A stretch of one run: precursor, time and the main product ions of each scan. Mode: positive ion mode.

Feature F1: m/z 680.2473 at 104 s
160.983 | 52
268.948 | 60
321.107 | 60
337.102 | 847
338.110 | 277
365.134 | 999
366.137 | 359
367.140 | 147
370.813 | 57
397.295 | 52
399.076 | 70
408.055 | 62
452.226 | 50
499.057 | 52
532.075 | 47
572.821 | 50
602.024 | 52
603.914 | 52

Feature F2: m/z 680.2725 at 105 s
185.081 | 36
195.026 | 36
237.038 | 43
254.118 | 42
274.938 | 36
280.964 | 43
313.064 | 36
337.103 | 712
338.112 | 59
365.134 | 999
366.139 | 378
367.129 | 55
383.102 | 42
386.285 | 40
394.131 | 47
450.039 | 42
661.039 | 59
671.539 | 49

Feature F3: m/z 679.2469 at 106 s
116.106 | 43
302.967 | 40
337.101 | 493
338.103 | 139
339.117 | 42
340.913 | 38
345.063 | 40
365.134 | 999
366.139 | 214
367.017 | 40
367.134 | 59
437.961 | 45
470.386 | 38
471.469 | 38
631.559 | 40
651.556 | 47
676.256 | 42
677.265 | 38

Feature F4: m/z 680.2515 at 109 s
98.972 | 56
107.048 | 61
194.023 | 61
197.014 | 56
243.097 | 56
282.018 | 56
297.120 | 51
321.122 | 51
337.102 | 668
338.109 | 157
359.074 | 53
365.134 | 999
365.248 | 51
366.136 | 460
367.136 | 58
377.006 | 48
465.170 | 51
660.048 | 66

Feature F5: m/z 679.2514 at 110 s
251.003 | 33
255.067 | 36
259.029 | 40
292.059 | 55
295.012 | 36
321.108 | 38
337.102 | 409
338.098 | 58
339.101 | 48
361.708 | 52
365.136 | 999
365.229 | 70
366.139 | 242
540.029 | 34
549.659 | 36
660.528 | 45
672.260 | 40
677.202 | 41

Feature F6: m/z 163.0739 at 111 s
105.033 | 263
105.068 | 65
117.037 | 84
121.970 | 74
123.077 | 62
125.002 | 68
131.080 | 65
139.981 | 49
142.025 | 65
144.000 | 65
144.077 | 65
147.041 | 77
149.115 | 56
153.054 | 80
159.062 | 71
163.074 | 999

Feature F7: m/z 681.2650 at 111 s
181.054 | 41
293.127 | 41
321.111 | 33
337.103 | 483
338.104 | 105
339.114 | 54
355.837 | 33
365.134 | 999
366.140 | 332
367.144 | 74
427.116 | 53
438.178 | 32
496.206 | 39
520.214 | 39
521.176 | 41
581.001 | 33
594.793 | 38
669.047 | 38

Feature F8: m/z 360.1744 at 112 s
105.007 | 48
105.033 | 340
106.037 | 138
124.076 | 58
129.050 | 48
163.074 | 999
164.075 | 180
178.059 | 45
185.070 | 54
199.073 | 67
202.060 | 45
211.066 | 48
227.953 | 48
258.070 | 50
287.079 | 58
291.091 | 48
341.240 | 56
343.090 | 52

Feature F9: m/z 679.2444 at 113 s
106.050 | 58
150.063 | 58
163.073 | 88
213.047 | 46
228.064 | 58
228.136 | 66
318.197 | 61
337.102 | 702
337.219 | 58
338.113 | 124
350.107 | 58
354.196 | 58
365.134 | 999
365.358 | 61
366.138 | 346
369.929 | 49
571.575 | 66
676.732 | 56

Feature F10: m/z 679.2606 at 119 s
105.032 | 57
111.052 | 42
165.055 | 40
176.107 | 46
229.948 | 48
235.913 | 40
273.076 | 46
337.103 | 595
338.108 | 107
339.111 | 67
365.134 | 999
366.137 | 205
367.136 | 55
383.145 | 46
441.104 | 40
463.696 | 40
471.145 | 44
479.080 | 42

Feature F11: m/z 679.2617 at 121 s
204.007 | 45
219.019 | 45
262.999 | 54
273.086 | 60
291.089 | 45
319.045 | 45
337.104 | 482
338.107 | 150
340.139 | 47
365.134 | 999
366.135 | 322
367.138 | 177
404.061 | 52
431.078 | 49
479.006 | 63
538.663 | 52
606.090 | 74
619.734 | 47

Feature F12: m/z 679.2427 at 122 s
164.078 | 44
221.111 | 46
223.970 | 50
281.048 | 46
291.010 | 60
291.088 | 58
337.101 | 425
338.104 | 108
339.106 | 63
343.112 | 52
363.014 | 50
365.134 | 999
366.136 | 221
367.145 | 150
500.182 | 58
517.131 | 46
553.567 | 58
673.958 | 52

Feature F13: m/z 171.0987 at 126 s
107.085 | 45
111.011 | 48
111.044 | 73
111.076 | 41
114.101 | 48
123.077 | 59
125.099 | 41
126.095 | 41
128.032 | 41
128.142 | 41
139.144 | 43
141.051 | 116
146.043 | 41
149.049 | 45
150.053 | 43
153.092 | 66
169.046 | 66
171.098 | 999

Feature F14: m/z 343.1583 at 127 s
105.032 | 536
106.037 | 78
107.040 | 48
114.986 | 48
123.043 | 46
124.986 | 46
133.088 | 46
161.056 | 50
163.074 | 999
164.077 | 121
165.049 | 62
169.093 | 55
171.097 | 89
181.046 | 50
223.057 | 94
259.067 | 50
271.180 | 48
341.187 | 103

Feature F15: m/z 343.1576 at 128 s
105.032 | 386
106.036 | 113
107.036 | 46
146.064 | 48
157.067 | 48
163.074 | 999
164.074 | 172
179.080 | 48
181.049 | 59
188.963 | 48
205.120 | 48
239.072 | 61
253.086 | 48
297.034 | 48
301.070 | 52
325.096 | 48
327.071 | 67
341.148 | 48

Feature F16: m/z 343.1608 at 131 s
91.879 | 54
105.033 | 648
106.036 | 126
108.017 | 54
163.074 | 999
164.078 | 217
167.055 | 54
171.100 | 54
177.108 | 52
179.005 | 50
181.045 | 76
235.989 | 52
273.194 | 69
296.082 | 65
319.130 | 61
323.188 | 54
341.162 | 89
341.265 | 56

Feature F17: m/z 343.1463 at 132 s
97.025 | 56
105.033 | 670
105.068 | 63
106.033 | 56
113.111 | 70
132.101 | 56
163.074 | 999
164.077 | 131
166.075 | 52
173.094 | 68
181.047 | 70
187.104 | 99
195.103 | 54
234.060 | 61
247.000 | 68
303.063 | 52
305.057 | 56
325.093 | 54

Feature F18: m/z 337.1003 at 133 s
109.079 | 29
110.973 | 32
134.039 | 32
137.058 | 32
156.097 | 28
177.161 | 32
201.092 | 31
205.078 | 28
215.059 | 28
229.137 | 36
238.998 | 29
263.089 | 31
279.194 | 31
283.188 | 33
301.170 | 32
312.017 | 32
320.278 | 29
337.103 | 999

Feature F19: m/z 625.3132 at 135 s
116.071 | 104
195.037 | 100
228.061 | 100
236.995 | 97
281.100 | 162
281.131 | 128
282.137 | 111
283.148 | 124
284.148 | 138
362.169 | 131
407.179 | 128
408.187 | 97
423.229 | 93
490.252 | 97
498.658 | 124
589.292 | 107
623.332 | 121
625.312 | 999

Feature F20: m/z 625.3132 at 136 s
199.107 | 88
209.084 | 85
242.106 | 105
265.144 | 190
281.132 | 129
283.148 | 203
299.152 | 98
325.096 | 88
337.111 | 102
341.100 | 88
346.179 | 105
354.129 | 91
365.136 | 173
429.251 | 88
441.288 | 108
442.140 | 91
623.339 | 129
625.311 | 999

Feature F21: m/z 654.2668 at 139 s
200.040 | 45
220.036 | 46
223.050 | 43
238.033 | 45
239.043 | 44
265.067 | 45
267.077 | 42
292.072 | 48
295.071 | 53
337.104 | 420
338.107 | 122
339.103 | 58
341.152 | 42
365.130 | 59
409.176 | 45
652.265 | 67
652.332 | 52
654.265 | 999

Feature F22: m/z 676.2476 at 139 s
110.072 | 73
137.025 | 85
256.972 | 79
264.028 | 73
315.126 | 135
337.103 | 416
338.102 | 103
343.034 | 73
343.117 | 82
345.998 | 73
346.109 | 79
365.132 | 999
366.133 | 146
409.172 | 97
465.170 | 138
673.387 | 82
674.234 | 105
676.249 | 653

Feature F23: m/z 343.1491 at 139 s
91.053 | 51
105.032 | 401
105.052 | 55
106.033 | 91
124.063 | 51
154.973 | 55
163.074 | 999
164.078 | 239
181.050 | 84
197.120 | 51
225.161 | 53
231.101 | 62
235.962 | 60
262.135 | 64
322.699 | 60
331.127 | 64
333.193 | 55
341.264 | 82

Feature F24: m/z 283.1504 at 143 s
101.056 | 87
131.091 | 64
151.083 | 51
163.077 | 74
163.150 | 51
165.089 | 78
189.090 | 58
191.178 | 56
209.076 | 69
225.105 | 78
241.059 | 49
247.133 | 84
249.146 | 80
251.094 | 65
259.024 | 67
265.140 | 151
281.136 | 383
283.150 | 999

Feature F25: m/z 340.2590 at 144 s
96.081 | 53
105.033 | 366
107.049 | 59
114.089 | 68
163.074 | 653
180.995 | 61
181.048 | 139
224.109 | 53
226.190 | 51
227.181 | 137
241.128 | 53
257.247 | 51
258.111 | 59
322.248 | 434
323.102 | 53
323.248 | 66
338.105 | 414
340.258 | 999

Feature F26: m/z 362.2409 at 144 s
105.032 | 280
116.065 | 60
121.162 | 46
155.070 | 46
163.074 | 999
164.078 | 79
167.068 | 54
181.049 | 54
201.016 | 48
201.146 | 58
203.079 | 50
207.105 | 46
297.102 | 52
303.140 | 48
313.160 | 48
343.109 | 50
345.144 | 52
362.240 | 938

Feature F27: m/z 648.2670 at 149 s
160.049 | 87
197.022 | 87
207.065 | 90
223.048 | 117
259.096 | 90
307.151 | 193
323.111 | 133
337.102 | 999
343.193 | 87
353.114 | 87
357.105 | 143
357.173 | 87
365.132 | 117
415.125 | 90
439.132 | 120
519.253 | 93
645.828 | 127
648.270 | 686

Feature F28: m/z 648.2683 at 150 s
278.079 | 81
297.101 | 75
302.164 | 60
307.112 | 137
313.094 | 66
321.088 | 64
334.101 | 72
337.103 | 814
338.105 | 151
346.087 | 68
349.070 | 75
365.132 | 163
367.092 | 72
443.156 | 77
612.246 | 87
630.250 | 109
645.823 | 70
648.267 | 999

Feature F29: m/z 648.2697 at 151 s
184.017 | 113
221.046 | 135
224.032 | 88
225.006 | 85
232.027 | 119
277.062 | 97
283.041 | 151
307.113 | 94
307.147 | 289
309.124 | 119
313.095 | 101
316.136 | 85
337.103 | 999
338.104 | 204
365.129 | 220
630.261 | 163
630.314 | 104
648.268 | 990

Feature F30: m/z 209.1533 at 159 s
107.085 | 132
118.039 | 150
119.048 | 357
123.081 | 182
147.043 | 592
149.023 | 143
149.058 | 414
149.096 | 207
173.132 | 218
175.038 | 999
176.040 | 143
177.048 | 136
191.140 | 146
192.038 | 328
193.048 | 136
207.065 | 839
207.140 | 136
209.157 | 342

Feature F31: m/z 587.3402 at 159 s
111.046 | 104
148.053 | 90
155.001 | 90
163.084 | 111
187.109 | 222
201.125 | 115
211.096 | 104
247.094 | 118
255.054 | 93
283.131 | 115
283.155 | 93
337.104 | 118
375.179 | 100
388.227 | 132
432.660 | 93
503.206 | 93
585.355 | 175
587.338 | 999

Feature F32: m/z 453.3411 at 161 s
96.079 | 110
114.090 | 224
181.046 | 144
209.080 | 182
209.166 | 140
211.104 | 114
212.989 | 106
230.008 | 114
251.120 | 119
274.115 | 106
293.147 | 114
310.138 | 106
347.134 | 241
405.168 | 110
411.141 | 106
435.334 | 119
436.328 | 114
453.343 | 999

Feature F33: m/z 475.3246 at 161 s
128.068 | 71
163.033 | 59
185.127 | 74
197.100 | 69
211.118 | 59
237.148 | 69
249.060 | 106
249.156 | 66
267.157 | 59
298.159 | 59
301.144 | 61
319.084 | 59
320.115 | 59
343.097 | 66
352.171 | 61
391.165 | 61
456.069 | 59
475.324 | 999

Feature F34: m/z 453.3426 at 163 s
113.107 | 81
114.091 | 142
147.051 | 37
155.069 | 31
181.046 | 97
182.050 | 28
189.089 | 30
207.060 | 27
209.167 | 126
210.090 | 31
227.090 | 57
227.172 | 50
239.081 | 32
325.089 | 37
435.330 | 217
436.333 | 91
451.228 | 29
453.342 | 999

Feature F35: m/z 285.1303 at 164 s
100.051 | 70
129.050 | 79
133.070 | 73
141.091 | 128
165.071 | 82
175.085 | 79
177.164 | 76
201.182 | 73
207.066 | 409
235.090 | 79
247.061 | 110
249.110 | 119
264.032 | 76
265.143 | 125
267.123 | 73
269.079 | 76
283.150 | 199
285.130 | 999

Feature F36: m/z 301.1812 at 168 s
114.075 | 102
137.060 | 142
140.073 | 102
146.019 | 91
154.081 | 125
165.103 | 95
177.089 | 203
201.122 | 999
202.126 | 193
207.171 | 95
242.132 | 98
251.107 | 91
265.142 | 166
267.158 | 180
279.062 | 132
291.091 | 156
299.136 | 125
301.181 | 478

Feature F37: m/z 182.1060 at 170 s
101.095 | 42
107.068 | 105
108.074 | 26
109.072 | 25
119.055 | 28
135.077 | 30
153.055 | 25
160.041 | 25
160.073 | 29
163.028 | 69
163.132 | 999
164.135 | 63
169.059 | 26
170.039 | 27
171.073 | 29
173.062 | 26
180.153 | 43
182.105 | 198

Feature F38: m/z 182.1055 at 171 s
95.087 | 28
100.990 | 27
101.094 | 72
107.069 | 172
121.105 | 30
123.042 | 28
140.020 | 27
143.083 | 27
145.121 | 46
155.110 | 27
159.970 | 37
163.023 | 27
163.132 | 999
164.134 | 105
169.066 | 29
180.072 | 51
180.161 | 35
182.107 | 128

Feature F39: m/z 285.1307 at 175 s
113.056 | 81
114.091 | 97
117.091 | 56
149.137 | 56
157.083 | 63
159.006 | 56
165.088 | 79
173.151 | 61
197.078 | 54
207.101 | 88
209.167 | 72
225.107 | 90
237.115 | 70
251.124 | 79
261.041 | 124
265.148 | 54
269.133 | 129
285.129 | 999

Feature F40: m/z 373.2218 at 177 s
93.070 | 140
107.084 | 188
109.100 | 266
115.054 | 160
119.086 | 184
127.037 | 150
133.100 | 975
134.103 | 280
135.115 | 406
137.096 | 406
149.132 | 245
177.091 | 160
185.117 | 262
191.142 | 795
193.157 | 648
209.152 | 307
211.167 | 999
213.052 | 140

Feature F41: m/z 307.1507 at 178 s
101.058 | 50
107.068 | 44
128.987 | 46
129.068 | 44
139.071 | 46
151.049 | 56
151.075 | 42
165.055 | 48
196.991 | 54
219.049 | 79
234.081 | 44
245.066 | 44
263.076 | 75
284.126 | 48
289.102 | 44
289.177 | 44
305.132 | 237
307.149 | 999

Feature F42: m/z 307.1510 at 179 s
115.050 | 40
129.055 | 43
137.060 | 43
139.071 | 35
141.063 | 38
170.995 | 43
175.103 | 38
177.008 | 40
181.051 | 41
193.038 | 40
235.080 | 40
254.071 | 38
257.071 | 45
267.064 | 38
291.110 | 61
305.061 | 46
305.133 | 156
307.149 | 999

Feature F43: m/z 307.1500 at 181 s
91.059 | 41
105.072 | 43
120.081 | 49
121.065 | 47
137.098 | 47
141.067 | 43
169.133 | 43
176.989 | 49
191.071 | 45
203.144 | 43
217.088 | 47
221.081 | 51
229.113 | 53
245.067 | 67
263.086 | 51
285.085 | 43
305.133 | 240
307.150 | 999

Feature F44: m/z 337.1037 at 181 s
95.089 | 45
97.063 | 35
107.083 | 42
139.076 | 60
156.099 | 39
203.065 | 39
205.124 | 51
211.081 | 45
221.096 | 39
227.056 | 39
241.145 | 43
243.100 | 39
246.088 | 37
267.210 | 35
283.156 | 61
335.152 | 64
335.184 | 114
337.103 | 999

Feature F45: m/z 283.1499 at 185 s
94.072 | 89
110.068 | 97
123.044 | 164
123.117 | 89
133.102 | 97
137.100 | 108
163.111 | 89
181.065 | 97
181.083 | 97
183.103 | 227
188.114 | 93
201.047 | 112
220.068 | 93
225.054 | 101
247.134 | 142
264.084 | 97
281.144 | 153
283.148 | 999

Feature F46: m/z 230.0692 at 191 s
105.033 | 356
106.036 | 46
125.062 | 33
140.121 | 36
149.025 | 36
149.059 | 999
150.062 | 148
170.190 | 36
191.142 | 36
201.070 | 36
201.981 | 40
211.096 | 817
211.132 | 50
212.097 | 143
212.131 | 49
213.111 | 65
215.023 | 43
230.065 | 163

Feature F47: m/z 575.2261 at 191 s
97.069 | 35
105.029 | 36
138.060 | 36
149.059 | 45
170.096 | 33
207.139 | 42
220.136 | 33
233.077 | 144
243.131 | 33
307.141 | 42
327.186 | 33
365.040 | 35
365.134 | 999
365.191 | 74
366.137 | 250
367.138 | 94
429.078 | 35
459.127 | 39

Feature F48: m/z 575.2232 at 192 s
105.033 | 57
146.105 | 34
149.056 | 46
181.062 | 38
197.011 | 34
211.096 | 47
233.079 | 141
267.045 | 38
307.158 | 54
327.157 | 56
363.032 | 71
365.135 | 999
366.139 | 362
366.196 | 38
367.148 | 44
369.142 | 34
381.045 | 115
442.165 | 43

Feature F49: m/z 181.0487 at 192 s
95.010 | 27
95.048 | 27
105.031 | 40
110.033 | 52
123.008 | 52
123.044 | 31
123.077 | 49
131.976 | 30
145.016 | 41
146.023 | 42
153.054 | 144
154.054 | 47
156.138 | 166
163.025 | 32
163.133 | 41
175.030 | 32
179.006 | 28
181.048 | 999

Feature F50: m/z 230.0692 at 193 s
105.033 | 368
106.036 | 41
116.996 | 36
149.059 | 999
150.063 | 149
156.016 | 29
160.990 | 40
167.017 | 25
173.091 | 25
178.997 | 69
191.063 | 25
198.014 | 39
200.124 | 30
207.051 | 36
211.094 | 487
212.098 | 164
215.019 | 55
230.068 | 636

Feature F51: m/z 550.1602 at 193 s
156.092 | 76
165.978 | 82
181.051 | 126
187.077 | 82
193.049 | 85
218.053 | 85
233.075 | 149
241.117 | 79
248.073 | 79
296.188 | 95
330.051 | 89
337.103 | 999
338.105 | 326
341.130 | 82
389.084 | 89
528.495 | 79
539.803 | 82
550.155 | 300

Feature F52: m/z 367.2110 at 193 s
123.049 | 33
137.086 | 33
139.081 | 37
183.098 | 55
223.125 | 43
225.075 | 33
230.074 | 41
243.097 | 55
251.124 | 63
268.102 | 36
276.130 | 36
279.156 | 33
291.153 | 43
309.170 | 110
324.140 | 33
365.136 | 999
365.196 | 182
367.207 | 418

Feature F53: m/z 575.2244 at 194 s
137.057 | 39
151.036 | 35
153.024 | 40
157.860 | 36
183.082 | 36
233.076 | 118
245.116 | 37
327.053 | 37
337.100 | 42
355.219 | 36
365.135 | 999
366.136 | 170
366.191 | 36
367.151 | 46
461.101 | 45
509.289 | 45
573.228 | 40
573.340 | 37

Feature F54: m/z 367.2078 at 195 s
105.031 | 29
165.090 | 30
193.132 | 33
195.093 | 34
219.072 | 30
234.119 | 29
235.129 | 43
251.124 | 104
291.152 | 40
302.113 | 29
309.161 | 102
310.168 | 32
341.133 | 33
349.193 | 51
365.134 | 999
365.192 | 230
365.238 | 56
367.206 | 531

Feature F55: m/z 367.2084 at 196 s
165.052 | 23
185.075 | 23
207.062 | 27
243.095 | 28
251.124 | 88
252.131 | 32
259.192 | 22
265.138 | 35
271.103 | 22
291.155 | 29
293.135 | 29
309.168 | 87
331.184 | 26
349.192 | 32
350.185 | 33
365.135 | 999
365.191 | 134
367.207 | 509

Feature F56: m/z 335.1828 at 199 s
105.032 | 178
120.044 | 109
149.058 | 235
150.061 | 178
151.036 | 117
151.083 | 113
167.035 | 109
188.150 | 126
195.087 | 109
199.095 | 113
215.059 | 104
215.121 | 104
243.172 | 109
254.115 | 122
307.142 | 117
314.170 | 109
333.161 | 113
335.180 | 999

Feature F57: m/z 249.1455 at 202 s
116.056 | 80
119.074 | 86
121.065 | 83
143.109 | 80
148.072 | 114
176.084 | 90
179.106 | 124
191.051 | 93
191.073 | 90
202.089 | 90
205.076 | 93
206.110 | 86
214.034 | 83
218.082 | 86
220.089 | 100
223.122 | 93
233.076 | 121
249.144 | 999

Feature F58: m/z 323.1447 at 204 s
117.069 | 73
121.057 | 80
123.117 | 86
124.014 | 76
124.083 | 152
134.104 | 80
135.080 | 80
141.064 | 80
167.068 | 83
175.080 | 76
187.161 | 80
216.145 | 76
223.131 | 83
225.932 | 76
285.283 | 114
303.075 | 83
321.164 | 152
323.144 | 999

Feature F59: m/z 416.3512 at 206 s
133.100 | 77
134.099 | 80
188.067 | 80
195.076 | 80
196.122 | 86
209.121 | 80
233.083 | 126
236.099 | 89
271.049 | 96
277.218 | 163
279.191 | 80
302.206 | 80
317.087 | 86
379.247 | 210
393.330 | 96
399.240 | 123
400.146 | 83
416.351 | 999

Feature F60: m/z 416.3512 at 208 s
105.068 | 145
155.082 | 108
188.060 | 81
191.064 | 152
197.117 | 88
201.075 | 88
240.124 | 98
241.188 | 88
251.083 | 84
257.081 | 81
260.070 | 81
266.100 | 81
377.264 | 101
379.251 | 88
381.200 | 128
401.216 | 142
413.209 | 88
416.349 | 999

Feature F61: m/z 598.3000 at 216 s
98.982 | 187
125.000 | 252
148.041 | 99
171.104 | 111
177.055 | 92
184.072 | 705
187.041 | 95
194.119 | 103
207.078 | 103
211.096 | 103
265.918 | 126
289.166 | 99
296.092 | 107
327.653 | 95
577.340 | 107
595.349 | 118
596.333 | 133
598.293 | 999

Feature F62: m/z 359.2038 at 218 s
105.032 | 504
106.034 | 87
109.098 | 60
110.041 | 53
128.063 | 60
163.075 | 999
164.077 | 193
209.153 | 78
233.154 | 60
291.195 | 100
306.667 | 60
307.095 | 80
309.196 | 64
326.201 | 55
327.118 | 67
343.151 | 82
343.200 | 78
357.183 | 62

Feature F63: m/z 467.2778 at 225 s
93.045 | 384
121.039 | 645
125.098 | 353
139.049 | 922
139.076 | 369
163.073 | 445
227.124 | 615
259.073 | 353
312.235 | 353
326.140 | 369
375.325 | 461
380.186 | 353
392.771 | 353
429.215 | 369
434.800 | 399
449.268 | 615
464.221 | 384
465.243 | 999

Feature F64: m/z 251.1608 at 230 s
95.044 | 35
105.032 | 42
109.063 | 45
119.085 | 40
125.097 | 35
127.109 | 32
131.087 | 32
154.020 | 39
155.107 | 32
174.058 | 37
178.081 | 39
185.078 | 39
186.077 | 32
191.104 | 32
228.097 | 37
233.148 | 45
249.145 | 130
251.159 | 999

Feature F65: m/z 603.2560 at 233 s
120.094 | 36
145.105 | 39
178.057 | 38
181.123 | 38
197.064 | 39
211.156 | 44
219.037 | 38
261.111 | 185
262.108 | 56
365.135 | 999
366.138 | 231
367.136 | 51
397.723 | 38
432.751 | 43
463.294 | 51
545.346 | 43
561.288 | 39
603.257 | 43

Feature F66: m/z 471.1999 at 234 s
105.070 | 106
129.098 | 102
131.047 | 123
147.075 | 111
181.054 | 102
214.101 | 123
235.074 | 132
261.108 | 179
265.143 | 115
306.103 | 136
309.147 | 999
310.148 | 395
333.200 | 106
392.692 | 111
439.235 | 145
468.261 | 238
469.189 | 221
469.237 | 157

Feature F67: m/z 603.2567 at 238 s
123.078 | 33
195.140 | 30
207.054 | 38
211.113 | 37
220.121 | 32
240.081 | 32
261.108 | 149
262.111 | 63
263.157 | 30
327.146 | 36
365.136 | 999
365.197 | 57
366.137 | 314
367.140 | 61
386.671 | 39
407.492 | 31
426.142 | 33
600.041 | 52

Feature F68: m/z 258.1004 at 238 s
105.033 | 469
106.036 | 38
117.091 | 33
133.015 | 22
163.075 | 999
164.078 | 189
165.075 | 22
178.999 | 24
197.010 | 29
239.126 | 320
240.131 | 83
258.100 | 233

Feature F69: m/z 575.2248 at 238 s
105.033 | 60
162.997 | 58
173.130 | 73
177.090 | 55
187.150 | 58
189.086 | 58
261.109 | 655
262.111 | 67
277.168 | 55
337.102 | 999
338.106 | 275
339.113 | 89
349.207 | 62
358.083 | 67
468.757 | 58
518.306 | 60
557.250 | 71
573.218 | 58

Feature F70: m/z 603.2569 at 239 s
95.083 | 31
122.082 | 33
187.117 | 33
206.116 | 31
234.867 | 38
261.109 | 247
262.111 | 68
363.183 | 41
365.134 | 999
365.194 | 45
366.085 | 41
366.138 | 260
367.135 | 69
377.195 | 46
409.235 | 35
460.192 | 34
522.329 | 40
567.338 | 33

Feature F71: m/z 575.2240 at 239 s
107.087 | 76
111.080 | 45
125.095 | 48
191.068 | 43
215.129 | 47
231.996 | 48
251.167 | 47
261.108 | 439
279.115 | 47
337.103 | 999
338.106 | 285
351.694 | 43
358.083 | 59
416.840 | 47
420.175 | 43
428.259 | 43
444.128 | 43
573.097 | 43

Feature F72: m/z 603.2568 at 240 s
155.072 | 31
160.994 | 44
215.024 | 52
215.147 | 38
223.223 | 37
257.028 | 33
261.107 | 207
262.108 | 44
363.703 | 41
365.134 | 999
365.192 | 49
366.137 | 233
367.213 | 44
387.136 | 49
417.994 | 38
511.144 | 33
521.017 | 33
530.819 | 34

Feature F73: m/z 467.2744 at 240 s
121.037 | 169
139.048 | 221
157.116 | 67
210.114 | 73
217.079 | 109
227.123 | 93
251.123 | 93
261.105 | 99
293.040 | 106
293.132 | 91
350.122 | 75
403.182 | 67
431.260 | 93
449.267 | 96
465.198 | 99
465.259 | 83
465.276 | 99
467.272 | 999

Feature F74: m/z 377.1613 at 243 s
105.032 | 38
126.048 | 23
160.989 | 77
163.073 | 21
166.050 | 23
197.011 | 39
197.081 | 54
210.123 | 21
215.018 | 32
239.127 | 30
258.100 | 999
259.101 | 66
277.069 | 69
295.084 | 107
313.092 | 25
314.097 | 39
359.211 | 28
375.213 | 32

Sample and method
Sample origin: Homo sapiens
Acquired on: maXis
This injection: material: skin swab
Study: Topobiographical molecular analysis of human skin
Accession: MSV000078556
